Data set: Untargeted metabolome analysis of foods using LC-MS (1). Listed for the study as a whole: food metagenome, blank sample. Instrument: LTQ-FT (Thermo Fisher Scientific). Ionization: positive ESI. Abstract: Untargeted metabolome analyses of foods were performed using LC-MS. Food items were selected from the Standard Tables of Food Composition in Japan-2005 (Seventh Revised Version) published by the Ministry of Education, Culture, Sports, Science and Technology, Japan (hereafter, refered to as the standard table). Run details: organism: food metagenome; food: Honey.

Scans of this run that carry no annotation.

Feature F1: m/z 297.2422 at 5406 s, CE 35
(122.9516,4)
(197.0898,5)
(203.2068,5)
(211.1044,5)
(221.2759,5)
(237.1591,12)
(239.1971,39)
(261.1989,5)
(279.1357,100)
(280.1941,4)

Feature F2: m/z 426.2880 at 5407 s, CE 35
(133.1764,14)
(247.2397,22)
(327.6550,13)
(357.4017,26)
(370.2677,23)
(391.3899,21)
(398.4121,14)
(407.7601,100)
(408.4295,88)
(409.4345,26)

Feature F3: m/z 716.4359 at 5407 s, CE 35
(374.2918,2)
(417.2703,2)
(418.1911,3)
(594.3050,3)
(595.1849,7)
(596.2953,9)
(655.9296,5)
(699.2888,54)
(700.2645,100)

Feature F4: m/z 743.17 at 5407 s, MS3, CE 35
(225.3271,22)
(352.9798,28)
(355.1460,17)
(359.3986,16)
(373.3481,36)
(463.3383,54)
(637.0911,16)
(639.3003,100)
(655.3036,70)
(724.5049,23)

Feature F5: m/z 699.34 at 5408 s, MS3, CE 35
(209.2525,21)
(225.1783,32)
(249.2205,18)
(373.3563,31)
(417.1014,26)
(419.1326,21)
(479.5501,13)
(523.2083,13)
(595.2932,100)
(611.3995,20)

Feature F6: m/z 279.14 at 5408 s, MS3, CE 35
(109.0560,29)
(133.1145,22)
(145.0984,15)
(163.1000,23)
(203.1190,15)
(218.9023,16)
(221.1469,100)
(237.1051,30)
(243.2302,31)
(261.2260,68)

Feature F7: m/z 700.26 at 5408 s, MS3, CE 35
(265.0907,25)
(373.3312,32)
(418.2326,21)
(507.3651,32)
(577.1880,23)
(594.0125,62)
(595.3284,100)
(596.2593,87)
(655.5244,22)
(682.3242,20)

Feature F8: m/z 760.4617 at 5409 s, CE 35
(311.3367,2)
(373.2075,7)
(417.0881,4)
(505.2051,2)
(551.2514,2)
(639.2478,15)
(655.3506,4)
(699.3670,8)
(743.2292,100)

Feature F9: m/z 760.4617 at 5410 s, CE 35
(330.2487,3)
(373.2643,2)
(374.2242,7)
(418.0630,3)
(639.2856,9)
(640.2997,23)
(656.1530,4)
(700.2866,3)
(743.5375,25)
(744.2961,100)

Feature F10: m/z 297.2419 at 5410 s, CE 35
(139.0909,3)
(171.0696,3)
(197.0485,7)
(221.2254,7)
(237.2981,9)
(239.2255,32)
(243.0995,3)
(255.2683,5)
(261.1983,5)
(279.1650,100)

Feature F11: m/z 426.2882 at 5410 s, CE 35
(267.9657,11)
(281.1862,25)
(289.1406,7)
(373.0858,9)
(377.2151,7)
(390.0221,23)
(391.2891,12)
(406.9254,10)
(408.1068,100)
(409.3193,17)

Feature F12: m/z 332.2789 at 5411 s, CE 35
(197.1418,28)
(213.1516,46)
(251.1406,38)
(271.1107,24)
(283.1408,32)
(286.1594,29)
(291.0009,32)
(297.0609,29)
(314.2435,100)
(315.2923,75)

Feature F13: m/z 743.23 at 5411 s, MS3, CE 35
(265.0560,40)
(308.7945,28)
(323.2089,27)
(373.1468,99)
(445.3730,32)
(504.9432,22)
(611.4827,28)
(639.1675,92)
(699.3397,100)
(725.2181,19)

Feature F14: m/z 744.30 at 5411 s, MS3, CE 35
(219.0681,23)
(316.2394,4)
(329.6313,27)
(352.9869,11)
(373.2203,24)
(420.2487,48)
(486.9543,18)
(639.3076,100)
(640.2720,59)
(700.5524,19)

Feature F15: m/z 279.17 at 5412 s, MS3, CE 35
(109.0987,50)
(137.1351,31)
(158.8470,42)
(183.0144,32)
(203.2699,35)
(221.2126,99)
(223.1305,25)
(237.4650,33)
(243.1929,46)
(261.2660,100)

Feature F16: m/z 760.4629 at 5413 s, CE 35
(417.9422,3)
(563.0301,3)
(636.8584,2)
(638.3199,3)
(639.4990,4)
(640.3057,5)
(743.3199,7)
(744.2919,100)

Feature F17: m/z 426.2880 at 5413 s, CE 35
(265.3202,7)
(281.1346,10)
(339.2631,19)
(360.0773,15)
(377.4268,7)
(385.1319,8)
(389.6660,11)
(391.3650,13)
(408.1628,100)
(409.3990,15)

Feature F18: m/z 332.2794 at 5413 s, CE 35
(193.1551,8)
(205.1352,7)
(213.0905,7)
(221.1998,9)
(227.1281,14)
(247.2208,7)
(277.3414,18)
(279.2238,100)
(314.3575,15)
(315.1294,29)

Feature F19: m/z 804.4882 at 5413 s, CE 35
(373.1866,8)
(397.0416,6)
(401.2117,10)
(416.9368,8)
(505.1263,11)
(549.2639,9)
(567.4810,7)
(743.3610,10)
(769.7508,14)
(787.2969,100)

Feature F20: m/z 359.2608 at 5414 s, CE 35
(187.0184,3)
(247.2642,6)
(251.2443,33)
(265.2194,11)
(315.1789,4)
(323.2573,5)
(341.2651,100)

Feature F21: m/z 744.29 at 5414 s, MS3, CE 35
(225.0822,54)
(354.0684,25)
(374.2756,96)
(418.4788,16)
(446.3727,27)
(508.2321,24)
(515.8288,23)
(640.0338,100)
(640.7177,56)
(725.4696,25)

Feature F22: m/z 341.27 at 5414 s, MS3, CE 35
(109.2116,25)
(135.2906,20)
(144.9854,23)
(201.1266,22)
(227.4849,14)
(233.2878,91)
(238.9955,13)
(245.2508,13)
(251.1868,100)
(323.4186,92)

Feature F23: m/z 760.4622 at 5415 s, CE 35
(350.6617,5)
(374.3488,8)
(418.1633,7)
(515.4391,7)
(594.3748,6)
(638.1497,4)
(640.1888,13)
(656.3095,10)
(743.2845,5)
(744.3646,100)

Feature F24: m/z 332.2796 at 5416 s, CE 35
(146.9857,17)
(181.1815,19)
(196.9406,10)
(227.1886,44)
(279.2876,100)
(283.1678,20)
(297.3118,9)
(305.1073,11)
(314.2960,84)
(315.2037,13)

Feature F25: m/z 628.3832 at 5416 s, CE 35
(373.2970,3)
(507.2783,5)
(593.3295,4)
(611.2857,100)

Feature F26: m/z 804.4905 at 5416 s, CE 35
(251.2063,5)
(309.0466,4)
(353.0157,7)
(373.2466,13)
(460.3915,4)
(507.3632,5)
(551.1698,6)
(683.1746,14)
(700.3005,3)
(787.3273,100)

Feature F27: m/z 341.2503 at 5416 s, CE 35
(143.0982,4)
(173.0113,4)
(187.0026,6)
(211.1584,3)
(245.2181,3)
(247.2675,3)
(299.2632,2)
(305.2283,4)
(313.1057,2)
(323.3757,100)

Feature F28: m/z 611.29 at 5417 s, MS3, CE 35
(225.2722,19)
(249.2740,7)
(294.9121,8)
(295.6080,6)
(359.2766,9)
(373.2654,21)
(419.2643,16)
(445.0122,7)
(507.1832,100)
(523.3426,5)

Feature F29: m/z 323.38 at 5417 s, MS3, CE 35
(164.8885,12)
(169.0875,55)
(183.0912,66)
(197.0947,16)
(211.0944,14)
(245.2299,22)
(247.2308,17)
(281.2145,12)
(295.2160,29)
(305.2663,100)

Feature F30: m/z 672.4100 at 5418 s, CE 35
(373.2789,3)
(417.0397,2)
(549.1353,2)
(551.2899,11)
(655.3056,100)

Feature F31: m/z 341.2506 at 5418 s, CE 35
(169.1942,5)
(173.1927,2)
(187.0157,2)
(305.2879,5)
(323.3676,100)

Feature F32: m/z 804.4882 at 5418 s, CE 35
(297.2467,2)
(373.2304,7)
(397.2641,3)
(401.3361,3)
(536.1345,2)
(592.9728,2)
(683.0429,9)
(699.5981,4)
(743.2852,9)
(787.2727,100)

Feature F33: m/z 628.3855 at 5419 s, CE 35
(373.2789,3)
(507.2471,12)
(567.4251,2)
(611.2269,100)

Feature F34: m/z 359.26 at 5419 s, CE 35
(121.0631,3)
(187.0194,4)
(233.2142,2)
(247.1846,3)
(251.3003,35)
(265.2476,12)
(315.2343,2)
(323.2641,8)
(341.3239,100)

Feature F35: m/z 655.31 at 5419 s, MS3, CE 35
(225.1814,34)
(250.8951,20)
(269.1033,33)
(373.2688,53)
(462.9467,12)
(522.9317,21)
(549.2110,22)
(551.2971,100)
(567.2780,18)
(611.1575,16)

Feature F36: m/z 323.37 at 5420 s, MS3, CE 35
(169.0839,52)
(183.1287,30)
(197.0384,18)
(211.1383,16)
(245.0957,19)
(265.3453,11)
(277.4398,14)
(287.3790,19)
(295.2293,19)
(305.2444,100)

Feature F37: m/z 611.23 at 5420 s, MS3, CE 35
(225.0663,7)
(251.1542,5)
(277.2377,7)
(310.6535,5)
(313.3473,7)
(372.9370,9)
(403.1332,19)
(417.1008,8)
(507.2717,100)
(523.2931,5)

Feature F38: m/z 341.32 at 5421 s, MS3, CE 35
(121.0135,13)
(149.2131,9)
(159.1069,28)
(173.0614,13)
(187.0616,9)
(201.0527,21)
(233.2130,100)
(247.2088,18)
(251.1844,67)
(323.3175,76)

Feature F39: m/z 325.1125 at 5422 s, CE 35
(162.9088,18)
(212.1382,4)
(216.7936,4)
(252.9485,4)
(268.1445,100)
(269.2187,70)
(271.0313,16)
(287.9395,4)
(288.8635,66)
(307.1878,22)

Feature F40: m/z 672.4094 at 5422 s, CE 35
(373.2964,2)
(417.0356,2)
(551.3345,16)
(567.2060,2)
(611.3217,2)
(655.3129,100)

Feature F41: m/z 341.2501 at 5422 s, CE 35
(169.0750,2)
(173.0727,2)
(187.0492,4)
(295.2082,3)
(305.2360,5)
(323.2389,100)

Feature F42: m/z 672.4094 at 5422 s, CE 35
(374.1663,2)
(416.8940,4)
(418.2460,3)
(550.1138,3)
(551.2513,6)
(552.3246,18)
(583.1840,4)
(637.5924,2)
(655.6008,35)
(656.3266,100)

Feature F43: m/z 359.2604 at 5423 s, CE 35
(133.1180,2)
(247.2864,5)
(265.2703,12)
(315.3258,2)
(323.2480,5)
(341.2859,100)

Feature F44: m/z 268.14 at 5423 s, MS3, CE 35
(212.1821,100)
(253.2207,90)

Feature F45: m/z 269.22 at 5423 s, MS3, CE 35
(211.8527,36)
(213.1259,100)
(252.9196,5)

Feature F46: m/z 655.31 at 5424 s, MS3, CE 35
(225.1712,34)
(251.2601,18)
(255.1419,11)
(313.2833,17)
(356.8961,13)
(373.3242,29)
(445.2014,12)
(551.2116,100)
(611.1473,19)
(637.0001,28)

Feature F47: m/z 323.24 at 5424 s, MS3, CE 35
(155.0674,9)
(168.9796,37)
(183.0250,61)
(197.0893,26)
(245.3528,16)
(247.1458,39)
(277.1465,9)
(287.1466,12)
(295.3127,45)
(305.2228,100)

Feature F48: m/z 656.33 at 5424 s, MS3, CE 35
(225.9524,32)
(269.3079,33)
(309.1770,29)
(358.2457,28)
(420.2006,43)
(447.9894,26)
(508.4069,25)
(551.4717,36)
(552.3640,100)
(568.0801,52)

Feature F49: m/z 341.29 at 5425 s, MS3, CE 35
(149.3040,49)
(159.1616,54)
(173.0141,29)
(187.0614,56)
(188.9581,57)
(215.1101,37)
(233.2065,100)
(241.1371,36)
(251.4565,93)
(323.2470,57)

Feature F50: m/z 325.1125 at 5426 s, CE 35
(123.0646,3)
(143.0909,4)
(225.1169,4)
(246.7950,5)
(266.9467,4)
(268.1332,65)
(269.2397,57)
(271.1494,18)
(288.8437,100)
(307.1093,22)

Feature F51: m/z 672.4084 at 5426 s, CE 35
(220.9355,2)
(225.0570,3)
(265.1060,3)
(308.8420,5)
(447.2855,5)
(504.9417,9)
(551.4258,13)
(655.1990,100)
(655.8547,3)

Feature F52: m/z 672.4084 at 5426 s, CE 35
(417.0441,2)
(550.4744,3)
(551.4152,5)
(552.3232,4)
(638.4552,4)
(655.6505,33)
(656.3903,100)

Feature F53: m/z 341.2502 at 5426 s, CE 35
(109.0895,5)
(110.9308,2)
(175.1217,2)
(249.2406,4)
(290.1826,2)
(301.3247,5)
(307.1973,4)
(311.9926,4)
(325.2290,100)
(326.1465,3)

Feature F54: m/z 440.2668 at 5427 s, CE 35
(161.0088,30)
(271.8248,18)
(277.3347,17)
(386.4685,21)
(404.8615,26)
(406.3691,18)
(420.6544,19)
(421.7983,81)
(422.4216,100)
(423.1524,17)

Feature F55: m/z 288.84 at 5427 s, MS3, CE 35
(253.0415,86)
(271.2686,100)

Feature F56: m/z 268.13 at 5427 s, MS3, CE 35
(197.3909,6)
(212.1185,100)

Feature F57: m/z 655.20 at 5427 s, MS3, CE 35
(322.6627,8)
(327.2062,11)
(339.4197,8)
(373.2634,41)
(416.8712,10)
(479.2050,8)
(549.0349,16)
(551.2746,100)
(567.0188,9)
(611.3466,21)

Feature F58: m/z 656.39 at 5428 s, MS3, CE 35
(225.2560,16)
(268.1603,7)
(269.0687,7)
(339.6763,11)
(374.1882,9)
(507.4137,8)
(551.8013,100)
(552.6186,22)
(568.3666,8)
(612.4808,19)

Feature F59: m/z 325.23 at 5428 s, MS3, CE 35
(143.1823,8)
(157.0627,15)
(169.0648,9)
(171.0521,10)
(214.0082,5)
(219.3151,8)
(226.1337,7)
(247.1589,8)
(283.4419,7)
(307.3622,100)

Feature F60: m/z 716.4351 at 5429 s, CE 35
(311.3259,4)
(401.0063,4)
(417.0318,7)
(507.1735,4)
(593.3887,3)
(595.3708,23)
(654.8789,3)
(655.5269,4)
(698.7277,5)
(699.3498,100)

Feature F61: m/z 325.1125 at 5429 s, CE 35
(162.8615,6)
(212.1556,4)
(247.2602,5)
(253.1083,4)
(268.1465,100)
(269.2644,49)
(271.1150,16)
(288.2916,12)
(288.9189,62)
(307.1591,18)

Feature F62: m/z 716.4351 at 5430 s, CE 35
(225.1274,5)
(265.1516,3)
(355.2703,4)
(373.1175,7)
(595.1342,10)
(596.2292,15)
(612.4966,4)
(656.2438,5)
(699.3186,72)
(700.3416,100)

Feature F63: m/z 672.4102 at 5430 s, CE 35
(269.2518,2)
(353.0713,4)
(551.1506,4)
(552.3027,14)
(568.0276,5)
(656.2225,100)

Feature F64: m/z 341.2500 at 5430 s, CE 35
(123.0441,3)
(170.9994,3)
(175.1619,5)
(181.1474,2)
(252.9006,2)
(255.9054,2)
(307.1926,9)
(325.2190,100)
(325.9538,3)

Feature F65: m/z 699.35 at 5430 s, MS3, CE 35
(223.7951,7)
(225.2256,18)
(249.4239,16)
(373.2165,9)
(417.1530,7)
(419.4407,10)
(463.2211,7)
(551.1876,23)
(595.2857,100)
(681.0327,10)

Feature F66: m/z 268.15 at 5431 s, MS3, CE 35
(212.1502,100)
(252.0945,2)

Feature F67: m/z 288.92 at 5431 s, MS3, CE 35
(67.6654,23)
(96.9839,20)
(163.1987,10)
(225.2007,8)
(229.1397,13)
(253.1437,69)
(270.9858,100)

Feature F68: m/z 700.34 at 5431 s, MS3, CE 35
(331.8776,16)
(374.1951,18)
(402.4362,12)
(507.2156,14)
(551.1342,17)
(595.1496,26)
(596.3380,100)
(599.9992,45)
(612.4720,29)
(656.3828,25)

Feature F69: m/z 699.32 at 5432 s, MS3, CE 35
(264.9955,72)
(417.2706,100)
(551.2960,79)
(595.2531,82)

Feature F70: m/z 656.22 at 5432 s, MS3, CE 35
(225.0570,25)
(277.3633,15)
(310.3385,48)
(311.4022,40)
(373.3154,18)
(446.3628,24)
(507.1432,17)
(551.1586,100)
(552.0981,62)
(638.3265,26)

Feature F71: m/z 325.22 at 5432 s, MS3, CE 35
(156.8894,9)
(168.9681,15)
(171.0482,7)
(193.2808,9)
(207.1828,6)
(243.2720,7)
(247.2840,31)
(289.4807,8)
(297.4327,8)
(307.3017,100)

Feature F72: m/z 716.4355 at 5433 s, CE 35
(359.2642,2)
(373.2578,3)
(507.3287,2)
(595.2669,15)
(699.2161,100)

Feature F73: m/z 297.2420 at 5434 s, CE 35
(122.9576,3)
(197.1105,5)
(221.1301,6)
(223.1552,3)
(237.2039,7)
(239.1277,22)
(255.0623,3)
(257.0247,4)
(261.2620,5)
(279.1576,100)

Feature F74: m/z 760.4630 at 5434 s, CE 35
(250.9246,3)
(265.1540,5)
(308.9802,7)
(373.2206,4)
(401.2805,3)
(593.7894,3)
(639.3783,22)
(655.3521,3)
(698.9434,5)
(743.3526,100)

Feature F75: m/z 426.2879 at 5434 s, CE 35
(158.9724,34)
(165.0509,34)
(262.3070,26)
(281.3357,37)
(282.1365,20)
(360.4435,29)
(377.6611,38)
(385.4735,27)
(389.7835,27)
(407.9713,100)

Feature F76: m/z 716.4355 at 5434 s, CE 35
(309.1833,8)
(329.2569,7)
(353.0895,5)
(374.3022,6)
(464.2601,5)
(551.8422,9)
(595.1962,14)
(685.3445,5)
(699.2272,99)
(700.2997,100)

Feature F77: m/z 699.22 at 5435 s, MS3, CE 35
(225.2519,25)
(249.0757,21)
(329.1446,32)
(341.3919,31)
(373.2985,66)
(489.1261,21)
(490.7650,25)
(551.4269,21)
(595.0567,100)
(655.3470,53)

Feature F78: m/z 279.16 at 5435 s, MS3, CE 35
(96.8321,24)
(123.0226,24)
(144.9832,23)
(147.0925,30)
(169.0096,59)
(183.0813,34)
(203.1858,26)
(221.1638,92)
(243.1461,31)
(261.2588,100)

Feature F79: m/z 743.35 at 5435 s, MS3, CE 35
(222.2733,27)
(269.2713,13)
(309.1216,29)
(311.2707,36)
(373.1870,54)
(387.3422,13)
(417.1963,19)
(595.4018,13)
(639.3754,100)
(699.3719,16)

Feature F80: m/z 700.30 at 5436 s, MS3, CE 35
(202.1265,13)
(373.2900,16)
(373.9778,10)
(375.5965,11)
(401.2785,11)
(524.5024,10)
(551.2020,11)
(595.1618,21)
(596.2994,100)
(611.6003,20)

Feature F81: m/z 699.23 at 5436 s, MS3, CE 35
(225.4203,46)
(311.2839,28)
(373.3639,100)
(403.3646,31)
(463.3396,33)
(489.4860,25)
(551.1982,19)
(595.3530,82)
(655.5823,19)
(671.2308,42)

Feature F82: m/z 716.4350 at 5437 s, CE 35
(225.0357,2)
(265.0970,3)
(373.2661,5)
(417.0185,4)
(551.3411,2)
(593.3845,5)
(595.2195,11)
(655.3553,2)
(699.2787,100)

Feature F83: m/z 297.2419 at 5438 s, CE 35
(123.0773,3)
(197.2436,4)
(203.1861,3)
(211.1700,3)
(221.2346,3)
(237.2919,8)
(239.0244,26)
(243.1521,3)
(261.1797,6)
(279.2288,100)

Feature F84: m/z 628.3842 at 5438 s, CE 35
(403.1566,3)
(416.9846,3)
(507.1718,15)
(611.2940,100)

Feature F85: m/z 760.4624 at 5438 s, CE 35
(352.9554,2)
(373.3124,5)
(416.9957,5)
(505.2052,5)
(593.0072,2)
(637.1138,2)
(639.1408,10)
(655.3976,3)
(741.6024,4)
(743.2985,100)

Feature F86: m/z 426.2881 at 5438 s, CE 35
(224.0751,13)
(281.1976,12)
(285.9526,9)
(336.8120,20)
(360.3335,25)
(372.8806,17)
(390.2776,32)
(407.3091,17)
(408.2756,100)
(409.1998,10)

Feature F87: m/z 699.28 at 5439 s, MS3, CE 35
(225.0435,11)
(251.2412,8)
(353.1420,8)
(373.1976,13)
(403.1202,14)
(507.0430,15)
(551.2584,9)
(595.2894,100)
(611.0770,8)
(655.3602,11)

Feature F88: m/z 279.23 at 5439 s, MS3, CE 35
(94.9662,15)
(96.9919,24)
(147.0498,16)
(169.0982,15)
(183.1480,34)
(203.0784,31)
(221.1305,97)
(237.2636,29)
(243.2295,46)
(261.2236,100)

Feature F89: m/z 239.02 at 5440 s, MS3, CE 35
(96.8931,59)
(221.0475,100)

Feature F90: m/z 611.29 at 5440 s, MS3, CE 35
(218.9778,4)
(225.1694,11)
(227.2379,11)
(250.7765,5)
(383.4586,5)
(403.3654,16)
(419.3101,7)
(505.1837,11)
(507.3149,100)
(523.2369,4)

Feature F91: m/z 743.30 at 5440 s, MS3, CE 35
(218.9656,22)
(264.9411,52)
(269.2418,32)
(373.2800,23)
(417.0793,54)
(505.0547,33)
(548.7160,36)
(619.5177,26)
(639.0867,100)
(655.4435,39)

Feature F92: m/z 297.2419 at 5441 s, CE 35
(139.0347,2)
(143.1002,3)
(197.1433,5)
(219.1434,3)
(221.2395,3)
(224.9956,3)
(237.1231,8)
(239.0675,18)
(261.2195,2)
(279.2513,100)

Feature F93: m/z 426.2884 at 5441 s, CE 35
(203.2313,54)
(273.0990,17)
(281.2578,30)
(311.3707,45)
(326.3290,25)
(382.2723,18)
(385.4356,57)
(390.4305,42)
(407.7392,100)
(417.7281,24)

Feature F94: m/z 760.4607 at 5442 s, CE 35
(357.1263,3)
(373.2545,5)
(401.3900,3)
(403.3827,3)
(416.8309,6)
(549.2459,8)
(593.1789,4)
(639.3495,16)
(707.4389,3)
(743.3219,100)

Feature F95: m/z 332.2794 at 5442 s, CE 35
(239.1363,27)
(241.1339,16)
(242.1068,14)
(276.2194,19)
(279.2418,100)
(283.1926,21)
(296.9810,45)
(314.0880,98)
(314.9705,31)
(323.0135,32)

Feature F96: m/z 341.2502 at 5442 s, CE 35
(109.0146,3)
(122.9994,3)
(249.1617,3)
(301.2815,2)
(307.2837,7)
(324.1606,4)
(325.2454,100)

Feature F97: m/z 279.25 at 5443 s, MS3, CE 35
(94.9523,16)
(108.9014,17)
(137.1453,14)
(147.0598,25)
(168.9987,47)
(183.1087,16)
(221.1726,100)
(237.3232,82)
(249.3638,9)
(261.2692,100)

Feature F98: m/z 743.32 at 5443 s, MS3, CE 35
(225.1046,35)
(265.3930,15)
(267.2729,16)
(295.4032,15)
(339.0361,49)
(397.4074,23)
(417.2537,42)
(460.9935,30)
(549.4422,22)
(639.1993,100)

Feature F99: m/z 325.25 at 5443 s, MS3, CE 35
(156.7181,8)
(207.2271,8)
(247.5017,18)
(249.0248,4)
(307.3504,100)

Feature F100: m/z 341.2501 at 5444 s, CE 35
(120.9936,3)
(187.1617,3)
(247.2394,6)
(305.2575,4)
(323.2868,100)

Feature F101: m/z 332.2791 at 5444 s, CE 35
(147.0259,31)
(182.8889,32)
(215.1324,34)
(227.0452,100)
(239.1513,35)
(260.9731,37)
(279.2460,93)
(282.9778,32)
(291.0170,34)
(315.3495,33)

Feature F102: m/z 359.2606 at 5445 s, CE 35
(159.0347,3)
(175.1509,2)
(198.7699,2)
(233.1230,3)
(251.2788,14)
(265.2142,8)
(315.2500,3)
(341.3228,100)

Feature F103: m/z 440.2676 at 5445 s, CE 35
(206.9072,20)
(258.3006,21)
(299.2251,14)
(313.0792,15)
(342.3026,17)
(353.3260,30)
(360.3411,13)
(394.2228,24)
(404.7210,71)
(422.0848,100)

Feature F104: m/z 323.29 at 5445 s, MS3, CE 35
(169.0871,100)
(183.1194,47)
(193.0089,15)
(197.0247,15)
(245.4105,35)
(247.2586,46)
(267.0350,20)
(287.0496,21)
(295.2552,62)
(305.3779,57)

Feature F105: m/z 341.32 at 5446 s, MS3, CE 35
(108.9711,31)
(119.1324,22)
(163.0292,22)
(165.1201,10)
(172.9488,13)
(187.0548,11)
(229.1865,16)
(233.3132,100)
(251.2394,17)
(323.2522,22)

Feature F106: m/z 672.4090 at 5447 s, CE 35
(373.2663,5)
(551.2877,14)
(567.2405,3)
(611.2210,2)
(637.0878,2)
(655.2739,100)

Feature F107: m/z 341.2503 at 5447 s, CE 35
(169.0787,2)
(173.0697,2)
(187.1719,3)
(247.3032,5)
(295.1982,3)
(305.2736,5)
(323.2875,100)

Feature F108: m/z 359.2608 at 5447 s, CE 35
(216.9736,2)
(229.0206,2)
(247.1779,3)
(251.3011,37)
(325.2295,3)
(341.2769,100)
(342.3592,3)

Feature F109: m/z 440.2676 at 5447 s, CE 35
(210.9880,9)
(278.8895,10)
(280.9532,14)
(338.1765,12)
(353.1674,14)
(367.9889,9)
(380.0970,19)
(412.4813,10)
(422.1758,100)
(423.0811,27)

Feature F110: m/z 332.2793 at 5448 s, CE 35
(155.1288,19)
(197.0881,13)
(221.2536,19)
(241.2030,18)
(279.2628,70)
(290.9041,17)
(297.2961,14)
(314.1793,100)
(315.2340,32)
(323.6613,14)

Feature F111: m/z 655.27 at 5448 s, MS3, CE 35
(225.2645,14)
(269.1959,5)
(373.2598,31)
(445.2119,5)
(447.1390,6)
(463.2814,8)
(507.3477,4)
(551.2932,100)
(611.2679,4)
(637.1506,9)

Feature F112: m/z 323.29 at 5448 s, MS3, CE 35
(107.1040,10)
(142.9615,13)
(169.0648,59)
(175.0735,11)
(183.0131,33)
(197.0462,11)
(245.2954,21)
(247.1594,12)
(265.3919,22)
(305.3687,100)

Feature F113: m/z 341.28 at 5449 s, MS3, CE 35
(107.0383,36)
(109.0653,40)
(129.0739,15)
(135.1707,15)
(149.3519,28)
(173.0303,43)
(233.3674,28)
(246.9432,58)
(251.2383,46)
(323.3242,100)

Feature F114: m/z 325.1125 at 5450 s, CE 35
(134.8663,4)
(145.0735,6)
(222.9385,3)
(233.2185,3)
(247.1995,5)
(268.1912,55)
(269.2355,75)
(270.9617,19)
(288.8304,100)
(307.1796,24)

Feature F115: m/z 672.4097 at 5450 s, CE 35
(373.1699,4)
(417.1660,2)
(551.1509,18)
(611.0349,4)
(655.3118,100)

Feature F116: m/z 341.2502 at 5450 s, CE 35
(143.0237,3)
(187.1219,2)
(247.1990,6)
(295.0891,2)
(299.3188,4)
(305.3661,5)
(313.3408,3)
(323.3233,100)

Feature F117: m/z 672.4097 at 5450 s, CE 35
(265.0002,3)
(269.1810,2)
(549.9568,5)
(551.6509,6)
(552.3569,16)
(568.0276,4)
(654.4257,5)
(655.6108,31)
(656.2786,100)

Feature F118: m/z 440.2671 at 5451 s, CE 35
(254.8170,19)
(281.1978,14)
(380.3375,11)
(384.1808,11)
(386.9552,14)
(408.7347,13)
(413.0636,10)
(421.8546,100)
(422.5118,41)
(430.0291,11)
